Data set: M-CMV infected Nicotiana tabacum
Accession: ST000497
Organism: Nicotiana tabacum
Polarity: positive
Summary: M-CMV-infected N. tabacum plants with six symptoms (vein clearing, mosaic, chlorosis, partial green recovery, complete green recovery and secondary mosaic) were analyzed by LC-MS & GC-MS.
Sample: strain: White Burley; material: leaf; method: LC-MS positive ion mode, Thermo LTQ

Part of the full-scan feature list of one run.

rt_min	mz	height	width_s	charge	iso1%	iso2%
0.55	560.0	3.4e4	6	-	-	-
0.55	489.5	3.3e4	4	-	-	-
0.55	411.4	3.3e4	3	-	-	-
0.55	437.7	3.0e4	5	-	-	-
0.55	797.0	2.9e4	3	-	-	-
0.55	532.1	2.7e4	4	-	-	-
0.55	746.7	2.6e4	3	-	-	-
0.55	732.1	2.5e4	5	-	-	-
0.55	395.1	2.3e4	5	-	-	-
0.55	614.3	2.3e4	2	-	-	-
0.55	582.1	2.3e4	4	-	-	-
0.55	613.3	2.2e4	5	-	-	-
0.55	865.7	2.2e4	8	-	-	-
0.55	768.9	2.2e4	3	-	-	-
0.55	568.9	2.2e4	6	-	-	-
0.55	601.7	2.1e4	5	-	-	-
0.55	332.1	2.0e4	3	-	-	-
0.55	129.2	1.9e4	6	-	-	-
0.55	775.0	1.9e4	3	-	-	-
0.55	804.6	1.8e4	3	-	-	-
0.55	729.0	1.8e4	3	-	-	-
0.55	862.0	1.8e4	3	1	88	-
0.55	750.0	1.7e4	3	-	-	-
0.55	366.2	1.7e4	3	-	-	-
0.55	914.9	1.6e4	3	-	-	-
0.55	760.0	1.6e4	6	-	-	-
0.55	706.3	1.6e4	4	-	-	-
0.55	382.5	1.6e4	5	-	-	-
0.55	421.6	1.4e4	4	-	-	-
0.55	907.2	1.3e4	3	-	-	-
0.55	416.7	6.9e4	4	-	-	-
0.55	276.6	6.1e4	5	-	-	-
0.55	134.1	6.0e4	5	-	-	-
0.55	556.9	4.7e4	3	-	-	-
0.55	616.1	4.3e4	3	-	-	-
0.55	798.8	4.1e4	6	-	-	-
0.55	659.1	3.6e4	3	-	-	-
0.55	425.2	3.6e4	2	-	-	-
0.55	480.9	3.3e4	6	-	-	-
0.55	527.5	3.2e4	3	-	-	-
0.55	375.6	3.2e4	3	-	-	-
0.55	379.7	3.2e4	5	-	-	-
0.55	503.9	3.1e4	5	-	-	-
0.55	497.0	3.0e4	7	-	-	-
0.55	161.0	2.9e4	5	-	-	-
0.55	646.9	2.9e4	4	-	-	-
0.55	660.3	2.9e4	4	-	-	-
0.55	543.9	2.9e4	4	-	-	-
0.55	389.0	2.8e4	4	-	-	-
0.55	856.5	2.8e4	5	-	-	-
0.55	208.2	2.8e4	3	-	-	-
0.55	832.8	2.8e4	2	-	-	-
0.55	501.2	2.8e4	5	-	-	-
0.55	723.1	2.8e4	3	-	-	-
0.55	419.6	2.7e4	3	-	-	-
0.55	589.6	2.6e4	4	-	-	-
0.55	916.6	2.5e4	7	-	-	-
0.55	552.7	2.4e4	4	-	-	-
0.55	580.0	2.4e4	3	-	-	-
0.55	429.1	2.4e4	4	-	-	-
0.55	636.2	2.4e4	4	-	-	-
0.55	425.9	2.4e4	3	-	-	-
0.55	697.0	2.3e4	3	-	-	-
0.55	718.0	2.3e4	3	-	-	-
0.55	457.6	2.2e4	4	-	-	-
0.55	834.8	2.2e4	3	-	-	-
0.55	414.7	2.2e4	5	-	-	-
0.55	410.1	2.2e4	3	-	-	-
0.55	699.5	2.2e4	3	-	-	-
0.55	859.3	2.2e4	3	-	-	-
0.55	408.6	2.1e4	3	-	-	-
0.55	319.0	2.0e4	6	-	-	-
0.55	600.2	2.0e4	5	-	-	-
0.55	968.8	1.7e4	3	-	-	-
0.55	451.7	1.7e4	2	-	-	-
0.55	861.3	1.4e4	4	-	-	-
0.55	269.1	1.3e4	4	-	-	-
0.56	212.1	6.6e4	5	-	-	-
0.56	177.0	6.0e4	5	-	-	-
0.56	445.0	5.1e4	5	-	-	-
0.56	583.7	5.1e4	3	-	-	-
0.56	363.4	4.3e4	5	-	-	-
0.56	431.8	3.5e4	4	-	-	-
0.56	404.3	3.5e4	3	-	-	-
0.56	575.2	3.4e4	4	-	-	-
0.56	188.0	3.4e4	3	-	-	-
0.56	812.5	3.1e4	3	-	-	-
0.56	368.7	3.1e4	3	-	-	-
0.56	612.6	2.8e4	3	-	-	-
0.56	566.5	2.8e4	4	-	-	-
0.56	665.7	2.8e4	3	-	-	-
0.56	494.5	2.5e4	4	-	-	-
0.56	895.3	2.5e4	2	-	-	-
0.56	438.4	2.4e4	6	-	-	-
0.56	596.1	2.3e4	5	-	-	-
0.56	710.4	2.3e4	3	-	-	-
0.56	766.1	2.2e4	4	-	-	-
0.56	640.8	2.1e4	3	-	-	-
0.56	867.7	2.1e4	3	-	-	-
0.56	840.8	2.1e4	3	-	-	-
0.56	706.7	2.0e4	3	-	-	-
0.56	654.4	2.0e4	8	-	-	-
0.56	782.7	1.9e4	3	-	-	-
0.56	819.9	1.6e4	3	-	-	-
0.56	365.4	1.5e4	4	-	-	-
0.57	142.9	6.9e4	5	-	-	-
0.57	467.1	6.0e4	2	-	-	-
0.57	277.0	4.8e4	3	-	-	-
0.57	418.7	4.5e4	2	-	-	-
0.57	304.6	3.9e4	6	-	-	-
0.57	438.9	3.7e4	4	-	-	-
0.57	516.1	3.6e4	4	-	-	-
0.57	361.4	3.4e4	4	-	-	-
0.57	390.8	3.3e4	3	-	-	-
0.57	367.7	3.2e4	4	-	-	-
0.57	446.8	3.2e4	6	-	-	-
0.57	569.4	3.2e4	3	-	-	-
0.57	514.2	3.0e4	6	-	-	-
0.57	231.0	3.0e4	5	-	-	-
0.57	350.6	2.9e4	5	-	-	-
0.57	679.1	2.7e4	5	-	-	-
0.57	568.3	2.5e4	8	-	-	-
0.57	484.7	2.4e4	3	-	-	-
0.57	743.9	2.4e4	2	-	-	-
0.57	381.8	2.3e4	4	-	-	-
0.57	885.3	2.3e4	3	-	-	-
0.57	423.6	1.9e4	4	-	-	-
0.57	462.7	1.7e4	2	-	-	-
0.57	261.0	6.4e4	3	-	-	-
0.57	264.0	6.2e4	5	-	-	-
0.57	694.8	5.5e4	3	-	-	-
0.57	346.7	5.4e4	4	-	-	-
0.57	574.1	5.1e4	4	-	-	-
0.57	460.0	4.9e4	4	-	-	-
0.57	761.2	4.9e4	2	-	-	-
0.57	546.9	4.5e4	4	-	-	-
0.57	468.1	4.5e4	3	-	-	-
0.57	392.0	4.2e4	2	1	37	-
0.57	726.9	4.1e4	3	1	73	-
0.57	580.9	4.1e4	7	-	-	-
0.57	502.7	4.0e4	4	-	-	-
0.57	476.2	4.0e4	5	-	-	-
0.57	430.7	3.8e4	7	-	-	-
0.57	487.2	3.6e4	4	-	-	-
0.57	831.1	3.5e4	5	-	-	-
0.57	401.9	3.4e4	5	-	-	-
0.57	255.2	3.3e4	3	-	-	-
0.57	525.3	3.2e4	5	-	-	-
0.57	498.2	3.2e4	2	-	-	-
0.57	746.2	3.1e4	3	-	-	-
0.57	947.5	2.8e4	4	-	-	-
0.57	943.9	2.7e4	3	-	-	-
0.57	816.7	2.7e4	7	1	73	-
0.57	402.9	2.7e4	5	-	-	-
0.57	254.1	2.7e4	5	-	-	-
0.57	632.9	2.6e4	6	-	-	-
0.57	477.6	2.4e4	2	-	-	-
0.57	473.0	2.4e4	3	-	-	-
0.57	332.5	2.4e4	5	-	-	-
0.57	763.0	2.4e4	3	-	-	-
0.57	447.6	2.4e4	5	-	-	-
0.57	973.7	2.2e4	4	-	-	-
0.57	709.2	2.1e4	5	-	-	-
0.57	759.0	2.0e4	8	-	-	-
0.57	753.1	1.8e4	5	-	-	-
0.57	471.2	1.6e4	5	-	-	-
0.57	893.5	1.5e4	6	-	-	-
0.57	611.4	1.4e4	3	-	-	-
0.58	262.1	6.2e4	5	-	-	-
0.58	252.3	5.5e4	4	-	-	-
0.58	461.1	4.0e4	6	-	-	-
0.58	846.5	3.9e4	3	-	-	-
0.58	703.8	3.8e4	5	-	-	-
0.58	523.8	3.7e4	6	-	-	-
0.58	741.7	3.6e4	5	-	-	-
0.58	376.2	3.6e4	5	-	-	-
0.58	142.2	3.6e4	6	-	-	-
0.58	524.7	3.5e4	4	-	-	-
0.58	700.0	3.4e4	3	-	-	-
0.58	513.1	3.2e4	3	-	-	-
0.58	590.1	3.2e4	4	-	-	-
0.58	808.0	3.1e4	5	-	-	-
0.58	757.0	3.0e4	4	-	-	-
0.58	690.1	3.0e4	3	-	-	-
0.58	703.3	2.9e4	3	-	-	-
0.58	718.5	2.9e4	5	-	-	-
0.58	515.2	2.8e4	3	-	-	-
0.58	777.2	2.8e4	3	-	-	-
0.58	717.2	2.7e4	4	-	-	-
0.58	655.9	2.6e4	2	-	-	-
0.58	555.9	2.4e4	5	-	-	-
0.58	710.9	2.4e4	4	-	-	-
0.58	210.8	2.4e4	2	-	-	-
0.58	923.7	2.4e4	3	-	-	-
0.58	631.2	2.4e4	3	-	-	-
0.58	268.0	2.3e4	5	-	-	-
0.58	890.8	2.3e4	5	-	-	-
0.58	318.4	2.3e4	4	-	-	-
0.58	526.0	2.3e4	5	-	-	-
0.58	436.3	2.2e4	3	-	-	-
0.58	266.9	2.1e4	3	-	-	-
0.58	511.3	2.1e4	4	-	-	-
0.58	811.3	2.1e4	2	-	-	-
0.58	661.8	2.1e4	2	-	-	-
0.58	433.8	2.0e4	5	-	-	-
0.58	677.1	1.9e4	3	-	-	-
0.58	288.0	1.9e4	3	-	-	-
0.58	684.5	1.8e4	2	-	-	-
0.58	380.3	1.8e4	2	-	-	-
0.58	755.0	1.8e4	4	-	-	-
0.58	971.5	1.5e4	5	-	-	-
0.58	996.2	1.4e4	5	-	-	-
0.59	667.2	2.4e4	5	-	-	-
0.59	499.1	2.1e4	5	-	-	-
0.59	582.9	2.1e4	7	-	-	-
0.59	524.1	2.1e4	3	-	-	-
0.59	512.1	1.9e4	5	-	-	-
0.59	602.1	1.9e4	6	-	-	-
0.59	676.1	1.9e4	3	-	-	-
0.59	411.0	1.9e4	9	-	-	-
0.59	643.1	1.8e4	2	-	-	-
0.59	698.8	1.8e4	3	-	-	-
0.59	637.2	1.6e4	3	-	-	-
0.59	485.8	1.5e4	2	-	-	-
0.59	635.4	1.4e4	3	-	-	-
0.59	473.7	2.5e4	4	-	-	-
0.59	330.6	2.4e4	3	-	-	-
0.59	301.0	2.2e4	4	-	-	-
0.59	466.2	2.1e4	3	-	-	-
0.59	633.3	1.8e4	7	-	-	-
0.59	979.5	1.7e4	3	-	-	-
0.59	537.9	1.7e4	4	-	-	-
0.60	204.8	5.0e4	3	-	-	-
0.60	351.0	3.6e4	3	-	-	-
0.60	172.9	3.3e4	3	-	-	-
0.60	302.8	3.1e4	2	-	-	-
0.60	383.0	2.8e4	4	-	-	-
0.60	655.1	2.6e4	9	-	-	-
0.60	171.9	2.3e4	3	-	-	-
0.60	669.1	2.3e4	7	-	-	-
0.60	353.1	1.8e4	2	-	-	-
0.60	722.8	1.8e4	4	-	-	-
0.60	721.9	1.5e4	2	-	-	-
0.60	729.5	1.4e4	3	-	-	-
0.60	683.1	1.3e4	3	-	-	-
0.61	252.9	6.0e4	3	-	-	-
0.61	367.0	5.6e4	2	-	-	-
0.61	317.2	5.5e4	4	-	-	-
0.61	284.8	4.3e4	4	-	-	-
0.61	452.9	3.3e4	4	-	-	-
0.61	567.0	3.1e4	3	-	-	-
0.61	564.8	2.9e4	2	-	-	-
0.61	748.8	2.3e4	3	-	-	-
0.61	650.9	2.2e4	2	-	-	-
0.61	765.6	2.1e4	3	-	-	-
0.61	778.8	2.0e4	3	-	-	-
0.61	802.6	1.9e4	4	-	-	-
0.61	287.0	1.8e4	7	-	-	-
0.61	653.1	1.7e4	7	-	-	-
0.61	620.9	1.6e4	6	-	-	-
0.62	298.7	7.4e4	3	-	-	-
0.62	323.1	6.3e4	2	-	-	-
0.62	518.9	6.2e4	2	1	54	-
0.62	550.9	5.0e4	2	-	-	-
0.62	634.7	4.5e4	3	-	-	-
0.62	239.0	3.8e4	3	-	-	-
0.62	520.9	3.6e4	3	-	-	-
0.62	648.8	3.5e4	2	-	-	-
0.62	604.9	3.3e4	7	-	-	-
0.62	435.0	3.1e4	2	-	-	-
0.62	732.6	2.8e4	4	-	-	-
0.62	506.8	2.1e4	4	-	-	-
0.62	302.1	2.1e4	3	-	-	-
0.62	388.8	2.1e4	3	-	-	-
0.62	369.1	1.8e4	2	-	-	-
0.62	214.9	1.6e4	3	-	-	-
0.62	523.1	1.5e4	2	-	-	-
0.62	758.1	1.5e4	7	-	-	-
0.62	717.8	1.5e4	2	-	-	-
0.62	103.0	1.5e4	5	-	-	-
0.62	504.8	6.7e4	3	-	-	-
0.62	407.0	6.5e4	2	-	-	-
0.62	588.8	5.1e4	2	-	-	-
0.62	718.7	3.7e4	2	1	31	-
0.62	339.0	2.9e4	2	-	-	-
0.62	422.8	2.5e4	2	-	-	-
0.62	673.1	2.5e4	8	-	-	-
0.62	840.6	2.2e4	2	-	-	-
0.62	792.7	2.2e4	3	-	-	-
0.62	738.7	2.0e4	3	-	-	-
0.62	624.8	2.0e4	4	-	-	-
0.62	254.9	2.0e4	3	-	-	-
0.62	826.9	1.9e4	5	-	-	-
0.62	924.5	1.8e4	4	-	-	-
0.62	850.9	1.8e4	3	-	-	-
0.62	832.7	1.8e4	4	-	-	-
0.62	863.4	1.8e4	4	-	-	-
0.62	755.8	1.7e4	5	-	-	-
0.62	720.8	1.7e4	7	-	-	-
0.62	908.9	1.7e4	2	-	-	-
0.62	801.9	1.6e4	3	-	-	-
0.62	373.1	1.5e4	3	-	-	-
0.62	968.7	1.5e4	2	-	-	-
0.62	691.7	1.5e4	3	-	-	-
0.62	874.9	1.4e4	7	-	-	-
0.63	672.6	5.3e4	3	-	-	-
0.63	421.0	5.0e4	3	-	-	-
0.63	678.6	4.5e4	3	1	28	-
0.63	548.7	4.1e4	2	-	-	-
0.63	740.8	4.0e4	2	-	-	-
0.63	464.8	3.4e4	2	-	-	-
0.63	380.9	3.2e4	2	-	-	-
0.63	824.7	2.8e4	2	-	-	-
0.63	574.8	2.8e4	3	-	-	-
0.63	297.0	2.5e4	1	-	-	-
0.63	896.4	2.3e4	4	-	-	-
0.63	902.5	1.8e4	2	-	-	-
0.63	674.7	1.8e4	3	-	-	-
0.63	708.4	1.8e4	4	-	-	-
0.63	914.7	1.7e4	2	1	49	-
0.63	981.9	1.7e4	5	-	-	-
0.63	930.6	1.5e4	4	1	78	-
0.63	743.6	1.5e4	3	-	-	-
0.63	814.6	1.4e4	2	-	-	-
0.63	528.1	1.4e4	3	-	-	-
0.64	526.8	7.2e4	2	-	-	-
0.64	796.5	6.9e4	2	-	-	-
0.64	275.0	6.7e4	1	-	-	-
0.64	191.0	6.3e4	2	-	-	-
0.64	259.0	5.7e4	2	-	-	-
0.64	594.7	5.7e4	1	1	23	-
0.64	426.8	5.7e4	2	-	-	-
0.64	510.8	5.6e4	2	-	-	-
0.64	442.8	5.2e4	2	-	-	-
0.64	343.0	5.1e4	2	1	20	-
0.64	295.0	4.1e4	2	-	-	-
0.64	878.5	4.1e4	1	-	-	-
0.64	528.8	3.5e4	2	-	-	-
0.64	880.5	3.4e4	2	-	-	-
0.64	762.5	3.4e4	2	1	50	-
0.64	711.7	3.1e4	3	-	-	-
0.64	714.6	3.1e4	1	-	-	-
0.64	838.6	3.0e4	2	-	-	-
0.64	716.6	3.0e4	5	-	-	-
0.64	695.0	2.8e4	4	-	-	-
0.64	788.5	2.8e4	2	-	-	-
0.64	379.0	2.7e4	4	-	-	-
0.64	462.9	2.7e4	1	-	-	-
0.64	99.0	2.7e4	3	-	-	-
0.64	854.6	2.5e4	4	1	81	-
0.64	955.6	2.4e4	4	1	45	-
0.64	753.6	2.2e4	3	-	-	-
0.64	744.8	2.0e4	3	-	-	-
0.64	345.0	2.0e4	3	-	-	-
0.64	946.7	2.0e4	5	-	-	-
0.64	834.6	1.9e4	2	-	-	-
0.64	761.7	1.9e4	3	-	-	-
0.64	791.7	1.8e4	3	-	-	-
0.64	966.6	1.7e4	2	-	-	-
0.64	899.6	1.7e4	2	-	-	-
0.64	948.6	1.5e4	8	-	-	-
0.64	837.8	1.5e4	3	-	-	-
0.64	830.7	1.5e4	2	-	-	-
0.64	786.6	7.0e4	2	-	-	-
0.64	358.9	6.8e4	2	-	-	-
0.64	700.6	6.6e4	1	-	-	-
0.64	702.5	6.0e4	2	-	-	-
0.64	784.5	5.6e4	2	-	-	-
0.64	692.5	5.6e4	2	-	-	-
0.64	536.8	5.4e4	1	-	-	-
0.64	980.3	4.3e4	1	-	-	-
0.64	112.0	4.2e4	2	-	-	-
0.64	712.7	4.2e4	3	1	39	-
0.64	596.7	4.0e4	2	-	-	-
0.64	704.5	3.9e4	1	-	-	-
0.64	764.7	3.8e4	3	-	-	-
0.64	696.7	3.8e4	3	-	-	-
0.64	600.8	3.8e4	3	-	-	-
0.64	512.8	3.8e4	3	-	-	-
0.64	617.9	3.7e4	2	-	-	-
0.64	606.9	3.7e4	1	-	-	-
0.64	660.7	3.5e4	1	-	-	-
0.64	500.8	3.4e4	2	-	-	-
0.64	868.5	3.1e4	1	-	-	-
0.64	598.8	3.1e4	2	-	-	-
0.64	907.9	3.1e4	2	-	-	-
0.64	844.6	3.1e4	3	-	-	-
0.64	858.8	3.0e4	2	-	-	-
0.64	514.8	3.0e4	1	-	-	-
0.64	622.7	3.0e4	1	-	-	-
0.64	771.9	3.0e4	2	-	-	-
0.64	783.9	2.9e4	3	-	-	-
0.64	825.8	2.9e4	2	1	58	-
0.64	538.8	2.9e4	6	1	47	-
0.64	818.7	2.9e4	2	-	-	-
0.64	774.6	2.8e4	2	-	-	-
0.64	108.9	2.8e4	3	-	-	-
0.64	849.8	2.7e4	2	-	-	-
0.64	117.1	2.7e4	7	-	-	-
0.64	332.9	2.7e4	1	-	-	-
